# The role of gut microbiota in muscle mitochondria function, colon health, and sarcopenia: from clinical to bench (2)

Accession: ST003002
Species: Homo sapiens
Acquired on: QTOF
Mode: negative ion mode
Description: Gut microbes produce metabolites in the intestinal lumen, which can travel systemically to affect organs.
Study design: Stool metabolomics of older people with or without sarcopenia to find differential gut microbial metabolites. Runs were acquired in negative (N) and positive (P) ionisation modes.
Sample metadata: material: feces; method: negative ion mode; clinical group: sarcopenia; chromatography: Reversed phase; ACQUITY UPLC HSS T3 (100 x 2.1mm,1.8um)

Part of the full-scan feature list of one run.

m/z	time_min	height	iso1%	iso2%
507.042	0.68	5.9e3	32	29
249.978	0.68	4.3e3	7	-
425.039	0.68	3.7e3	33	30
189.957	0.68	2.9e3	-	-
286.003	0.68	1.8e3	-	-
368.005	0.68	1.3e3	-	-
523.016	0.69	3.2e3	33	36
157.036	0.69	2.9e3	-	-
605.018	0.69	2.1e3	42	44
589.045	0.69	2.0e3	-	-
201.026	0.70	9.9e4	12	8
141.017	0.70	6.5e4	3	1
283.028	0.70	2.7e4	14	12
365.031	0.70	1.3e4	18	13
447.034	0.70	1.1e4	18	13
463.008	0.70	8.3e3	21	21
143.991	0.70	3.7e3	-	-
305.022	0.70	3.5e3	-	-
223.020	0.70	3.2e3	-	-
478.982	0.70	2.3e3	-	-
387.025	0.70	2.2e3	-	-
320.996	0.70	2.2e3	-	-
545.011	0.70	2.1e3	-	-
402.999	0.70	2.1e3	-	-
980.013	0.70	1.7e3	23	-
529.036	0.70	1.4e3	-	-
59.015	0.71	7.6e3	-	-
381.005	0.71	4.7e3	23	23
156.991	0.71	3.1e3	-	-
299.003	0.71	2.6e3	-	-
260.954	0.71	2.6e3	-	-
134.961	0.71	1.2e3	-	-
98.957	0.71	2.9e3	-	-
298.923	0.71	2.1e3	-	-
96.961	0.72	1.2e5	-	-
79.958	0.72	5.3e3	-	-
61.989	0.72	1.7e3	-	-
145.098	0.72	1.4e3	-	-
259.022	0.73	5.2e3	-	-
78.960	0.74	9.1e4	-	-
193.035	0.74	1.9e4	-	-
132.031	0.74	7.8e3	-	-
110.985	0.74	4.2e3	-	-
87.009	0.74	3.7e3	-	-
175.025	0.74	3.6e3	-	-
215.033	0.75	1.3e4	6	29
146.046	0.75	1.1e4	5	-
92.929	0.75	3.5e3	-	-
94.926	0.75	2.0e3	-	-
124.008	0.76	1.4e4	4	5
176.981	0.76	4.2e3	-	-
191.056	0.76	2.0e3	-	-
377.085	0.76	1.8e3	-	-
152.987	0.76	1.3e3	-	-
343.037	0.76	3.1e3	36	26
116.972	0.76	2.3e3	-	-
260.962	0.76	1.4e3	-	-
201.026	0.77	1.1e5	12	9
283.028	0.77	1.9e4	15	10
365.031	0.77	6.3e3	22	15
157.036	0.77	3.3e3	11	-
202.065	0.77	2.3e3	-	-
143.991	0.77	1.6e3	-	-
217.003	0.77	1.6e3	-	-
141.017	0.78	6.2e4	3	1
59.015	0.78	1.2e4	3	-
156.991	0.78	6.8e3	-	-
463.008	0.78	6.2e3	23	18
381.005	0.78	4.6e3	24	23
478.982	0.78	3.5e3	-	-
299.003	0.78	3.4e3	-	-
223.020	0.78	2.9e3	-	-
447.034	0.78	2.8e3	27	-
305.023	0.78	2.5e3	-	-
320.997	0.78	2.0e3	-	-
402.999	0.78	2.0e3	-	-
396.979	0.78	1.7e3	-	-
387.026	0.78	1.2e3	-	-
418.972	0.79	1.7e3	-	-
198.075	0.80	1.5e4	6	-
258.083	0.80	6.0e3	19	-
340.085	0.80	3.5e3	-	-
214.049	0.80	2.5e3	-	-
356.060	0.80	1.4e3	-	-
212.064	0.80	1.4e3	-	-
280.078	0.80	1.2e3	-	-
112.052	0.81	6.8e3	-	-
110.073	0.81	3.0e3	-	-
255.132	0.81	2.2e3	-	-
116.072	0.81	4.9e4	4	-
120.064	0.81	9.5e3	-	-
152.083	0.81	7.0e3	-	-
89.025	0.81	6.9e3	-	-
88.041	0.81	6.9e3	-	-
119.036	0.81	4.7e3	-	-
179.056	0.81	4.1e3	-	-
337.161	0.81	3.3e3	-	-
114.056	0.81	3.2e3	-	-
101.025	0.81	3.0e3	-	-
132.067	0.81	2.6e3	-	-
113.025	0.81	2.5e3	-	-
71.014	0.81	2.3e3	-	-
100.041	0.81	2.0e3	-	-
149.046	0.81	1.9e3	-	-
118.051	0.81	1.9e3	-	-
296.135	0.81	1.8e3	-	-
220.082	0.81	1.8e3	-	-
130.062	0.81	1.7e3	-	-
266.124	0.81	1.6e3	-	-
146.046	0.82	8.1e3	-	-
159.078	0.82	3.5e3	-	-
172.062	0.82	3.2e3	-	-
139.051	0.82	2.8e3	-	-
102.056	0.82	2.7e3	-	-
171.078	0.82	2.4e3	-	-
260.078	0.82	1.9e3	-	-
318.130	0.82	1.9e3	-	-
215.104	0.82	1.7e3	-	-
173.093	0.82	1.6e3	-	-
203.104	0.82	1.5e3	-	-
202.071	0.82	1.5e3	-	-
172.008	0.82	1.4e3	-	-
274.104	0.82	1.4e3	-	-
161.045	0.82	1.3e3	-	-
163.061	0.82	1.3e3	-	-
112.986	0.83	1.4e4	-	-
174.041	0.83	8.9e3	-	-
128.036	0.83	3.8e3	-	-
130.051	0.83	3.1e3	-	-
132.031	0.83	2.3e3	-	-
290.088	0.83	2.2e3	-	-
85.030	0.83	2.1e3	-	-
166.018	0.83	2.1e3	-	-
244.094	0.83	1.8e3	-	-
110.959	0.83	1.5e3	-	-
256.059	0.83	1.4e3	-	-
200.056	0.83	1.3e3	-	-
191.056	0.84	4.2e3	-	-
115.004	0.84	3.9e3	-	-
193.035	0.84	3.4e3	-	-
87.009	0.84	3.3e3	-	-
99.009	0.84	3.0e3	-	-
356.146	0.84	2.5e3	-	-
110.985	0.84	1.9e3	-	-
259.022	0.84	1.8e3	-	-
177.040	0.84	1.8e3	-	-
221.066	0.84	1.3e3	-	-
214.082	0.84	1.2e3	-	-
419.129	0.84	1.2e3	-	-
78.960	0.85	4.2e4	-	-
96.969	0.85	2.4e4	-	-
184.073	0.85	1.4e4	6	6
140.083	0.85	8.8e3	-	-
133.015	0.85	8.2e3	-	-
175.025	0.85	3.1e3	-	-
160.062	0.85	2.6e3	-	-
147.030	0.85	1.7e3	-	-
323.098	0.85	1.6e3	-	-
80.965	0.85	1.3e3	-	-
246.108	0.85	1.2e3	-	-
292.103	0.85	1.2e3	-	-
188.056	0.86	4.2e3	-	-
152.986	0.86	1.9e3	-	-
189.041	0.86	1.3e3	-	-
197.068	0.86	1.9e3	-	-
111.020	0.86	1.4e3	-	-
135.031	0.87	1.5e3	-	-
151.026	0.88	1.6e3	-	-
201.025	0.89	2.1e4	13	11
343.037	0.89	8.7e3	31	30
346.011	0.89	7.0e3	25	27
181.017	0.89	4.2e3	-	-
204.000	0.89	3.1e3	19	-
178.957	0.89	2.4e3	-	-
189.957	0.89	1.5e3	-	-
180.034	0.89	1.3e3	-	-
176.981	0.89	1.2e3	-	-
217.003	0.90	5.5e3	8	-
249.978	0.91	1.6e3	-	-
61.989	0.91	1.6e3	-	-
146.966	0.93	2.2e3	-	-
116.072	0.96	4.4e3	-	-
160.044	0.97	1.3e3	-	-
219.847	1.08	2.2e3	-	-
221.845	1.08	1.4e3	-	-
255.822	1.08	1.4e3	-	-
141.868	1.09	1.7e3	-	-
257.819	1.09	1.3e3	-	-
197.808	1.10	1.1e4	-	-
195.811	1.10	9.3e3	-	-
160.842	1.10	7.5e3	-	-
162.840	1.10	6.5e3	-	-
199.805	1.10	4.9e3	-	-
164.837	1.10	1.6e3	-	-
96.961	1.11	1.9e5	-	-
79.958	1.11	8.5e3	-	-
98.957	1.11	4.6e3	-	-
135.031	1.12	1.1e4	-	-
122.025	1.12	2.3e3	-	-
356.146	1.12	2.1e3	-	-
111.020	1.12	2.1e3	-	-
78.035	1.12	1.9e3	-	-
197.068	1.12	1.6e3	-	-
188.056	1.13	5.4e3	-	-
180.067	1.13	2.2e3	-	-
151.026	1.14	2.3e4	5	-
160.044	1.14	1.1e4	-	-
116.054	1.14	3.0e3	-	-
181.017	1.14	2.1e3	-	-
61.989	1.14	2.0e3	-	-
279.038	1.14	1.7e3	-	-
108.020	1.14	1.2e3	-	-
243.062	1.15	2.3e3	-	-
306.058	1.15	2.2e3	-	-
168.047	1.18	2.3e3	-	-
175.025	1.20	6.5e4	4	1
157.014	1.20	2.3e4	6	-
87.045	1.20	5.3e3	-	-
131.035	1.20	4.2e3	-	-
113.025	1.20	1.6e3	-	-
130.088	1.20	6.9e3	7	-
121.045	1.24	4.6e4	3	1
77.055	1.24	7.8e3	5	-
281.885	1.24	3.6e3	-	-
245.909	1.25	4.1e3	-	-
283.882	1.25	3.4e3	-	-
102.028	1.25	2.9e3	-	-
247.906	1.25	2.6e3	-	-
117.020	1.25	5.3e3	-	-
125.874	1.25	1.7e3	-	-
267.073	1.30	1.1e4	8	-
194.928	1.38	1.2e3	-	-
103.040	1.40	2.3e3	-	-
194.049	1.49	4.0e3	8	11
217.884	1.54	2.1e3	-	-
215.886	1.55	2.8e3	-	-
251.863	1.55	1.6e3	-	-
253.860	1.55	1.6e3	-	-
181.036	1.60	1.2e3	-	-
87.046	1.72	3.6e3	-	-
131.035	1.73	6.0e3	7	-
279.893	1.74	1.6e3	-	-
117.056	1.74	3.1e4	4	-
277.897	1.74	1.7e3	-	-
241.920	1.75	3.3e3	11	71
164.072	1.81	2.3e4	8	-
143.071	1.81	6.6e3	9	-
147.046	1.81	1.3e3	-	-
165.042	1.86	7.0e3	8	-
624.262	1.93	1.5e3	41	-
357.076	1.94	2.4e3	-	-
249.978	1.95	1.9e3	-	-
141.868	1.96	4.4e3	-	-
189.957	1.97	1.4e3	-	-
131.035	2.03	1.4e4	5	-
87.045	2.03	7.4e3	-	-
255.899	2.03	1.3e3	-	-
218.103	2.05	2.0e3	-	-
695.298	2.05	1.9e3	35	-
472.204	2.14	2.5e3	20	-
699.294	2.14	1.9e3	27	-
229.155	2.19	1.2e3	-	-
415.182	2.23	2.6e3	23	-
189.040	2.24	2.0e3	-	-
211.047	2.24	1.5e3	-	-
157.014	2.24	1.4e3	-	-
160.041	2.27	4.2e4	8	-
206.046	2.27	2.3e4	8	-
178.051	2.27	5.7e3	10	-
162.056	2.27	4.1e3	9	-
159.032	2.27	2.2e3	-	-
117.035	2.27	1.7e3	-	-
161.082	2.28	4.3e3	9	-
195.053	2.33	3.3e4	5	-
211.047	2.33	2.5e3	-	-
180.029	2.33	1.8e3	-	-
265.155	2.35	2.4e3	19	-
208.114	2.36	5.2e3	13	-
203.083	2.38	2.6e3	-	-
101.061	2.40	1.3e3	-	-
145.051	2.41	7.5e3	5	-
131.071	2.41	2.2e3	-	-
181.992	2.42	2.4e3	-	-
208.064	2.43	2.2e3	-	-
198.033	2.43	4.3e3	8	33
539.246	2.46	2.3e3	24	-
622.194	2.51	1.7e3	34	23
336.120	2.52	1.5e3	-	-
123.045	2.55	9.1e3	7	-
291.899	2.55	1.3e3	-	-
325.861	2.55	1.2e3	-	-
121.030	2.56	3.4e3	-	-
143.071	2.58	1.5e3	-	-
257.139	2.68	3.4e3	15	-
167.071	2.68	1.3e3	-	-
157.087	2.69	5.0e3	-	-
143.865	2.73	2.5e3	-	-
178.055	2.75	4.1e4	6	3
259.154	2.77	1.6e3	-	-
137.061	2.79	1.4e4	6	-
181.051	2.79	1.1e4	10	-
341.892	2.79	2.2e3	-	-
343.889	2.79	1.7e3	-	-
226.035	2.79	1.4e3	-	-
145.051	2.83	1.7e3	-	-
528.266	2.91	3.1e3	20	-
311.056	2.97	1.3e3	-	-
167.071	3.00	1.2e3	-	-
585.287	3.02	2.9e3	28	-
137.025	3.02	5.0e3	9	-
183.083	3.03	8.5e4	6	1
139.093	3.03	5.4e3	9	-
93.035	3.03	4.1e3	-	-
343.923	3.03	2.4e3	-	-
345.921	3.04	2.2e3	12	37
182.076	3.04	2.0e3	-	-
181.051	3.07	1.2e4	11	-
135.046	3.07	9.1e3	8	-
305.915	3.07	2.8e3	15	60
179.035	3.07	1.6e3	-	-
343.888	3.07	1.5e3	-	-
137.061	3.07	1.4e3	-	-
341.874	3.07	1.3e3	-	-
87.046	3.08	8.7e4	3	-
229.098	3.08	6.1e3	13	-
159.066	3.08	2.4e3	-	-
323.117	3.12	5.9e3	16	6
109.030	3.12	3.1e3	-	-
131.071	3.12	2.3e3	-	-
281.139	3.13	1.7e3	-	-
700.314	3.17	4.6e3	31	9
143.071	3.22	1.2e3	-	-
245.012	3.23	2.1e3	-	-
231.069	3.24	1.3e3	-	-
285.171	3.25	4.7e4	11	-
321.147	3.25	7.0e3	14	27
348.166	3.25	3.1e3	17	-
446.011	3.25	3.0e3	13	99
61.989	3.25	2.8e3	-	-
410.034	3.25	1.6e3	-	-
305.069	3.27	1.8e3	-	-
295.049	3.30	1.2e3	-	-
217.108	3.31	3.4e3	-	-
281.139	3.33	1.2e4	14	-
280.118	3.35	5.5e3	-	-
700.314	3.35	3.0e3	28	-
107.051	3.36	2.6e3	-	-
377.134	3.37	4.3e3	17	-
345.109	3.37	1.3e3	-	-
281.069	3.44	1.3e3	-	-
164.071	3.45	1.5e3	-	-
243.124	3.52	6.2e3	14	-
146.062	3.52	1.4e3	-	-
190.051	3.53	3.1e3	13	-
505.207	3.54	4.4e3	24	-
209.046	3.56	2.0e3	-	-
225.113	3.56	4.4e3	11	-
305.106	3.57	3.8e3	12	-
159.066	3.58	1.7e4	6	-
115.077	3.58	4.1e3	-	-
297.065	3.61	9.6e3	12	4
225.928	3.62	1.2e3	-	-
119.053	3.63	1.7e3	-	-
207.066	3.66	2.3e3	-	-
323.161	3.66	1.7e3	-	-
145.087	3.66	3.1e3	12	-
165.056	3.67	6.6e3	11	-
379.179	3.67	3.0e3	17	-
321.145	3.67	2.8e3	21	-
357.122	3.67	1.2e3	-	-
201.113	3.69	2.1e3	-	-
682.303	3.69	1.2e3	35	-
227.129	3.70	1.6e3	-	-
241.108	3.71	2.0e3	-	-
159.066	3.73	1.6e3	-	-
259.816	3.74	1.2e3	-	-
219.978	3.76	1.6e3	-	-
173.082	3.77	4.8e3	8	-
311.149	3.77	2.5e3	-	-
377.171	3.79	1.5e3	-	-
219.847	3.80	5.6e3	-	-
217.003	3.81	2.4e3	-	-
221.846	3.87	3.5e3	-	-
217.108	3.90	3.1e3	11	-
165.057	3.94	7.8e5	7	-
331.119	3.94	1.1e5	12	1
121.067	3.94	9.1e4	5	-
119.051	3.94	2.8e4	7	-
325.897	3.94	2.1e4	8	89
106.043	3.94	1.4e4	6	-
160.842	3.94	1.1e4	-	-
162.839	3.94	9.4e3	-	-
199.805	3.94	7.0e3	-	-
353.100	3.94	5.9e3	19	-
329.891	3.94	4.4e3	17	12
285.005	3.94	1.8e3	-	-
432.060	3.94	1.5e3	25	-
187.037	3.94	1.5e3	-	-
135.046	3.94	1.4e3	-	-
274.130	3.94	1.3e3	-	-
